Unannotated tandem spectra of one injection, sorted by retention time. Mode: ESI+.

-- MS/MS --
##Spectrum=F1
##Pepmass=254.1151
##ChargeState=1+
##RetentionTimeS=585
# m/e	abundance
84.9597	396
90.9765	262
98.9847	232
198.9288	287
208.9536	176
212.9393	204
222.1470	477
240.9367	999
241.0744	192

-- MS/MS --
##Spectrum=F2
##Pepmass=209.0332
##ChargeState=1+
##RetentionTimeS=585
# m/e	abundance
84.9597	999
98.9867	51
100.9587	22
102.9701	147
117.0005	30
120.9810	42
144.9898	83
149.0112	23
162.9977	267
177.0086	49
181.0062	38

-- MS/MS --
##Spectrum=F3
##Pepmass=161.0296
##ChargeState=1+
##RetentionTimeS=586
# m/e	abundance
80.9452	24
83.9298	21
84.9373	23
86.0601	21
86.9926	22
88.0212	40
96.9374	218
97.0044	38
102.9480	30
103.9392	27
105.0035	31
113.0189	158
114.9481	146
115.0144	999
116.0524	32
116.9654	53
119.0187	74
119.9506	40
121.9497	32
127.0344	428
128.9636	31
129.0302	903
130.9814	37
131.9519	27
132.9581	224
133.0249	208
133.0633	45
133.1014	22
133.9592	21
137.0304	39
144.9982	23
146.9734	167
146.9933	130
147.0169	108
147.0410	111
159.0130	233

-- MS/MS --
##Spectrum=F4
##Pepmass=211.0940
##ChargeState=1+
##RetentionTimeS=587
# m/e	abundance
80.9479	137
84.9591	171
86.9544	67
104.9621	52
109.1002	54
111.0439	41
123.0419	92
132.9021	110
132.9575	94
150.9685	77
151.1109	117
152.1453	58
153.0531	211
164.9485	57
179.1045	57
179.9028	49
181.0490	237
193.1218	81
196.9992	116
198.1507	56
211.0918	999

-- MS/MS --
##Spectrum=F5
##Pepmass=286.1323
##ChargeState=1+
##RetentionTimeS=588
# m/e	abundance
84.9595	146
117.1150	33
160.9786	30
226.9467	34
240.9297	97
251.1597	31
254.1076	256
255.0912	47
258.8798	33
269.1732	59
272.1170	999
272.9516	54
273.1093	64
286.1355	155

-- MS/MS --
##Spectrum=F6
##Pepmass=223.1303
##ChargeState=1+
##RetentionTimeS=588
# m/e	abundance
84.9599	367
89.9396	47
90.9473	156
90.9757	42
102.9698	70
104.9502	90
105.9344	138
118.9422	47
123.0781	52
123.9438	61
125.9626	57
127.9559	99
144.9793	55
145.9659	349
149.0239	101
149.9606	159
159.9829	59
162.9975	100
163.0281	165
163.9765	367
167.0435	80
167.9739	80
177.9630	391
177.9939	154
181.9903	118
191.0229	150
191.0679	91
191.1035	550
191.9790	70
194.9828	52
195.9745	68
208.9571	64
223.1329	999

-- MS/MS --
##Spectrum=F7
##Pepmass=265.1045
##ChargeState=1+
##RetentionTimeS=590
# m/e	abundance
84.9600	60
158.9259	37
172.9730	20
176.9363	21
186.9210	18
188.9672	23
189.0043	11
190.9855	45
202.9835	75
204.9307	31
206.9784	19
214.9160	19
218.9431	20
219.0252	20
220.9500	10
220.9956	188
221.9966	13
232.9263	127
232.9988	52
233.1168	67
235.0074	10
236.9539	13
237.9063	31
250.9357	65
251.0023	91
265.1008	999

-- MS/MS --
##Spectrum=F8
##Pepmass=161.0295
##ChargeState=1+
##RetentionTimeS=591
# m/e	abundance
80.9451	26
86.0603	21
88.0221	44
96.9376	213
97.0040	44
102.9486	29
103.9393	30
105.0032	28
113.0186	144
114.9486	144
115.0146	999
116.0525	26
116.9657	65
119.0155	66
119.9510	39
121.9504	25
127.0346	441
128.9641	20
129.0303	914
130.9816	37
131.9520	28
132.9585	215
133.0250	204
133.0631	49
133.1010	22
137.0309	32
144.9982	22
146.9736	190
146.9933	115
147.0168	108
147.0411	104
159.0131	220

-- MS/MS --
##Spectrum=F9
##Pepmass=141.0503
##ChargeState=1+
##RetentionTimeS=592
# m/e	abundance
75.1002	142
82.9467	95
96.9632	99
97.0403	59
99.0036	75
113.0189	972
123.0563	120
127.0344	999
128.8696	44

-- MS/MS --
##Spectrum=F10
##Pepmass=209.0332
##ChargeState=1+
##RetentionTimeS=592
# m/e	abundance
84.9597	999
98.9865	51
100.9578	23
102.9702	146
117.0005	26
120.9808	39
144.9903	93
149.0121	26
162.9983	271
177.0089	51
181.0048	39

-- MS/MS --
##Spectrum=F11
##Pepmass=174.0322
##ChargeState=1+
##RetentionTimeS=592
# m/e	abundance
80.9448	26
81.9447	42
82.9405	20
84.9439	26
98.9593	213
114.9641	81
116.9662	60
117.9657	75
118.0651	29
118.9627	40
130.9813	53
131.9819	104
132.0808	116
132.9779	50
142.0038	24
142.9496	40
145.0877	27
145.9976	74
146.9947	35
157.9980	61
159.0144	112
159.1037	32
160.0139	999
160.9634	53
161.0100	363
174.0320	64

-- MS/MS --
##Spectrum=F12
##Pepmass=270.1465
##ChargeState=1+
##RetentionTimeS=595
# m/e	abundance
84.9599	98
200.9191	31
201.9203	26
210.8994	40
224.9660	53
228.9090	73
238.1105	147
241.9578	31
242.0414	39
242.9147	25
254.1095	57
256.1215	999
256.9061	64
257.1248	36
260.1520	28
268.1002	22

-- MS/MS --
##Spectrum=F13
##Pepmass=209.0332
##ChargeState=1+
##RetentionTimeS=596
# m/e	abundance
84.9596	999
98.9864	50
100.9582	23
102.9702	145
117.0001	30
120.9805	30
144.9899	91
149.0124	29
162.9978	258
177.0082	42
181.0063	31

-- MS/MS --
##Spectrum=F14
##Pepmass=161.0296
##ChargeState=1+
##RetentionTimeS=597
# m/e	abundance
80.9447	25
83.9297	23
86.0598	22
88.0217	54
96.9376	211
97.0050	39
101.0205	23
102.9478	37
103.9396	31
105.0032	27
113.0190	165
114.9481	128
115.0145	999
116.0529	36
116.9657	65
119.0160	74
119.9515	45
121.9500	29
127.0345	445
128.9641	38
129.0302	900
130.9814	30
131.9522	28
132.9579	221
133.0250	204
133.0631	43
133.9603	20
137.0306	31
146.9738	184
146.9935	112
147.0174	95
147.0414	110
156.9973	21
159.0131	220

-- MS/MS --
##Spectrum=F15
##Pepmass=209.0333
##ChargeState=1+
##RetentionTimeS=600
# m/e	abundance
84.9596	999
98.9866	63
100.9587	24
102.9701	147
116.9977	20
120.9809	30
144.9900	90
149.0124	29
162.9975	259
177.0092	43
181.0070	32

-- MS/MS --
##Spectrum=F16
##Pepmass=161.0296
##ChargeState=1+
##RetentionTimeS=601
# m/e	abundance
80.9452	22
83.9296	24
86.9926	24
88.0210	44
96.9375	219
97.0037	44
97.9375	21
102.9478	25
103.9394	37
105.0029	29
113.0188	161
114.9483	155
115.0145	999
116.0529	28
116.9649	54
118.9410	21
119.0186	70
119.9504	36
121.9498	30
127.0344	436
128.9630	31
129.0301	958
130.9428	29
130.9814	35
131.9522	28
132.9582	233
133.0249	197
133.0627	51
133.9581	21
137.0288	29
144.9980	24
146.9733	182
146.9933	103
147.0164	100
147.0408	117
159.0128	196

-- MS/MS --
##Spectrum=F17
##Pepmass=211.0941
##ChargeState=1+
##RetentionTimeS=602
# m/e	abundance
80.9476	135
84.9594	202
86.9550	77
118.9428	52
123.0422	115
123.0798	70
132.9007	67
132.9591	113
150.9670	116
151.1129	55
153.0554	240
179.0672	69
179.1038	68
181.0493	232
193.1222	77
196.9964	170
197.9984	70
211.0912	999

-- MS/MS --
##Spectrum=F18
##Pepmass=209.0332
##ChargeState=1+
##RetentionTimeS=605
# m/e	abundance
84.9596	999
98.9866	44
100.9583	27
102.9702	152
116.9980	23
120.9806	39
144.9895	86
149.0120	26
162.9967	273
177.0079	50
181.0061	42

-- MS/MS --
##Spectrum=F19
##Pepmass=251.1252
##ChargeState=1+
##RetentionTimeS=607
# m/e	abundance
51.0276	24
84.9590	54
98.9842	216
140.9991	51
156.9462	32
174.9531	61
174.9929	41
176.9684	36
178.2055	24
187.0010	42
188.9700	368
191.0575	44
192.9646	142
204.9630	74
205.0097	242
206.9798	999
207.9776	98
218.9385	29
218.9804	374
219.0538	158
220.9944	125
222.9749	66
233.1124	32
236.9910	599
237.9887	59
241.0217	27
251.1226	986

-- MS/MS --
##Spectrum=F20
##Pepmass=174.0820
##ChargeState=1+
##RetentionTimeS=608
# m/e	abundance
80.9450	28
81.9449	37
82.9421	20
84.9436	26
88.0214	22
98.9594	218
114.9642	80
116.9663	68
117.9660	85
118.0653	37
118.9630	47
130.9816	53
131.9817	99
132.0810	133
132.9788	47
142.0032	28
142.9493	34
145.0881	22
145.9975	67
146.9938	33
157.9982	70
159.0150	113
159.1025	32
160.0141	999
160.9635	64
161.0102	410
174.0833	98

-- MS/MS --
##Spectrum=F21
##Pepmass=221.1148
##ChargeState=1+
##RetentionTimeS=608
# m/e	abundance
84.9595	255
90.9766	737
102.9699	53
105.0336	51
105.0694	27
106.0866	291
144.0813	57
145.0855	30
170.0834	110
175.0287	106
180.0337	60
189.0491	34
192.9861	63
203.0637	591
203.1046	26
207.0107	75
221.1146	999

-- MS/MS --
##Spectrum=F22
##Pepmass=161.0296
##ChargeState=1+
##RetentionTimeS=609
# m/e	abundance
68.9821	21
80.9446	21
83.9297	31
86.0602	21
88.0219	41
96.9375	217
97.0042	42
102.9479	33
103.9394	39
105.0032	20
113.0186	129
114.9482	134
115.0145	999
116.0526	23
116.9657	48
119.0189	64
119.0846	23
119.9505	43
121.9505	23
127.0345	434
129.0302	906
130.9430	27
130.9818	39
131.9523	25
132.9583	238
133.0251	211
133.0647	34
144.9984	21
146.9737	180
146.9935	92
147.0158	105
147.0411	127
159.0130	193

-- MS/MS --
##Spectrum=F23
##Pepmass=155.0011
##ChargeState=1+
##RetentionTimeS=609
# m/e	abundance
60.0809	64
80.9927	33
90.9033	36
95.0083	49
99.0031	103
106.9434	88
108.9589	82
109.1010	32
111.0231	24
113.0188	999
123.0031	84
127.0345	107
140.9413	31
141.0134	559

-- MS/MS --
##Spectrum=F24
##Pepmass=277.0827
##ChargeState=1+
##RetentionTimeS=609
# m/e	abundance
84.9600	144
163.0316	52
165.0481	131
172.1960	34
189.0464	34
191.0586	101
202.0543	51
203.0639	567
203.1040	40
219.1674	30
231.0543	103
235.0348	531
244.9280	41
245.0781	328
249.0655	39
259.0933	69
262.9269	84
262.9854	78
263.0605	197
277.0862	999

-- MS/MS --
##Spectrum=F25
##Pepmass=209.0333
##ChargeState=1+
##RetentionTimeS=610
# m/e	abundance
84.9597	999
98.9867	51
100.9584	27
102.9702	143
116.9973	26
120.9809	37
144.9902	92
149.0121	26
162.9980	252
177.0091	45
181.0040	35

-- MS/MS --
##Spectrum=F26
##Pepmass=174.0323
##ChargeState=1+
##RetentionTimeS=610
# m/e	abundance
80.9454	23
81.9447	39
84.9427	20
98.9594	216
114.9641	80
116.9658	62
117.9661	80
118.0656	37
118.9632	36
130.9821	59
131.9819	113
132.0808	120
132.9780	49
142.0034	28
142.9492	35
144.9979	25
145.0878	26
145.9975	65
146.9940	30
157.9979	53
159.0149	111
159.1041	34
160.0139	999
160.9635	67
161.0100	398
174.0318	75

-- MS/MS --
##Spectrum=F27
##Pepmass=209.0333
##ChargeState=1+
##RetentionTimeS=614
# m/e	abundance
84.9596	999
98.9861	46
100.9579	29
102.9701	148
120.9809	36
144.9895	75
162.9962	270
177.0074	46
181.0036	38

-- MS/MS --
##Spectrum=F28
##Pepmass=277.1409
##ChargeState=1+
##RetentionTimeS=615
# m/e	abundance
84.9595	15
123.0417	58
144.0814	11
163.0283	6
165.0505	33
189.0463	18
202.0575	14
203.0638	191
203.1047	18
204.0667	8
235.0358	195
235.0883	11
236.0369	12
245.0759	35
262.9292	12
263.0681	21
277.1401	999

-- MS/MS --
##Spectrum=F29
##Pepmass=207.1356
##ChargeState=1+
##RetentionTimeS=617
# m/e	abundance
84.9597	254
98.9592	292
100.9902	54
102.9702	43
128.9566	71
133.1024	42
142.9494	147
143.9499	39
145.9656	57
146.9680	157
146.9939	66
147.9658	57
160.9609	276
161.0098	63
161.9612	36
164.9778	159
165.0077	84
165.9754	40
175.0284	55
177.9571	55
178.9575	244
179.9542	41
183.0179	55
190.0325	51
192.9696	265
193.9717	52
207.1361	999

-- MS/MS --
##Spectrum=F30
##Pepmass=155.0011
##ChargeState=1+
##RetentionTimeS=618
# m/e	abundance
60.0809	26
80.9925	23
90.9031	29
95.0081	51
99.0032	107
106.9434	84
108.9589	88
111.0230	27
113.0188	999
122.9745	25
123.0030	80
127.0345	109
140.9409	21
141.0134	548

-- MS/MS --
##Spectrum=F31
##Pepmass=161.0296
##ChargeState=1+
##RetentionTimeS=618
# m/e	abundance
88.0216	46
96.9375	193
97.0042	39
102.9476	26
103.9386	23
105.0036	27
113.0188	155
114.9484	138
115.0145	999
116.0529	33
116.9659	49
119.0169	72
119.9511	44
121.9506	21
127.0345	458
128.9644	31
129.0302	918
130.9431	25
130.9811	29
131.9510	21
132.9587	206
133.0248	202
133.0623	47
133.1009	25
137.0306	31
144.9972	24
146.9732	148
146.9932	113
147.0161	99
147.0410	120
159.0129	155

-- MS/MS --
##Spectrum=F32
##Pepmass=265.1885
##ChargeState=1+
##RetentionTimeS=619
# m/e	abundance
54.9358	65
84.9598	276
127.1134	54
158.9271	141
172.9742	69
176.9363	95
186.9206	73
188.9710	91
190.9863	201
202.9862	430
204.9318	115
214.9142	71
218.9471	91
219.0275	189
220.9958	999
221.9969	99
232.9261	437
232.9970	223
234.1463	657
235.0114	87
236.9550	97
237.9079	168
250.9393	263
251.0055	582

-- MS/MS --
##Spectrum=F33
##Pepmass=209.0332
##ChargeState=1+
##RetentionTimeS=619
# m/e	abundance
84.9596	999
98.9866	49
100.9585	26
102.9702	154
116.9975	26
120.9804	31
144.9896	84
149.0118	22
162.9962	273
177.0085	48
181.0041	41

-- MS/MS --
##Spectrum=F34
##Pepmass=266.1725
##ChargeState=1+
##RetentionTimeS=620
# m/e	abundance
84.9599	68
194.1500	26
203.9878	43
221.9978	64
222.9968	42
234.1464	999
235.1395	62
237.9076	143
251.9238	35
266.1742	881

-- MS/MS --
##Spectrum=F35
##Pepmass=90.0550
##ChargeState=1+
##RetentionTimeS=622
# m/e	abundance
72.0808	999
90.0550	200

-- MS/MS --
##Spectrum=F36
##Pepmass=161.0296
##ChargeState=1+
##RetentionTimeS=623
# m/e	abundance
68.9824	21
83.9299	24
86.0598	23
86.9926	25
88.0216	43
95.0088	24
96.9375	201
97.0045	35
102.9479	24
103.9392	30
105.0036	28
113.0190	154
114.9482	147
115.0145	999
116.0531	33
116.9652	50
119.0164	76
119.9512	34
121.9501	24
127.0344	467
128.9639	29
129.0302	914
130.9439	28
130.9825	30
131.9525	28
132.9582	208
133.0247	200
133.0653	32
133.1007	22
137.0309	28
146.9709	179
146.9936	76
147.0165	106
147.0413	124
159.0133	180

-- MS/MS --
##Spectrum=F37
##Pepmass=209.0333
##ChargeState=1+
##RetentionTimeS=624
# m/e	abundance
84.9597	999
98.9866	52
100.9586	28
102.9703	153
117.0005	25
120.9805	35
144.9901	85
149.0108	24
162.9975	253
177.0086	48
181.0056	34

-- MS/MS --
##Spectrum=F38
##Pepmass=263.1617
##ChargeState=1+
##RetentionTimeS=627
# m/e	abundance
56.9650	91
84.9597	999
102.9706	101
165.0493	97
174.8991	282
188.9535	63
192.9101	336
203.0228	74
203.0960	108
204.0201	48
210.9219	128
216.9506	508
217.9511	70
219.0021	93
219.2007	79
220.9053	115
221.1087	48
231.0917	415
234.9618	528
235.9596	60
238.9146	114
248.9000	299
248.9684	225
249.0199	54
249.1020	628

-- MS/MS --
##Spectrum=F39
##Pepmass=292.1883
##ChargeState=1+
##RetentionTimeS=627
# m/e	abundance
73.0424	15
73.0512	10
84.9595	30
126.1005	9
172.9539	10
194.9390	11
232.9274	12
246.9069	32
248.9001	10
249.9435	14
261.8891	100
262.9904	12
264.9196	17
277.9197	77
279.9026	12
292.1883	999

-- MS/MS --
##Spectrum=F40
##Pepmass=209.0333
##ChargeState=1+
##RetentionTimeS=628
# m/e	abundance
84.9597	999
98.9866	52
100.9584	27
102.9702	159
117.0006	31
120.9810	40
144.9901	89
149.0116	26
162.9984	284
177.0118	50
181.0051	38

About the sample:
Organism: Mus musculus
Instrument: Q Exactive HF
Material: pancreatic islets
Project: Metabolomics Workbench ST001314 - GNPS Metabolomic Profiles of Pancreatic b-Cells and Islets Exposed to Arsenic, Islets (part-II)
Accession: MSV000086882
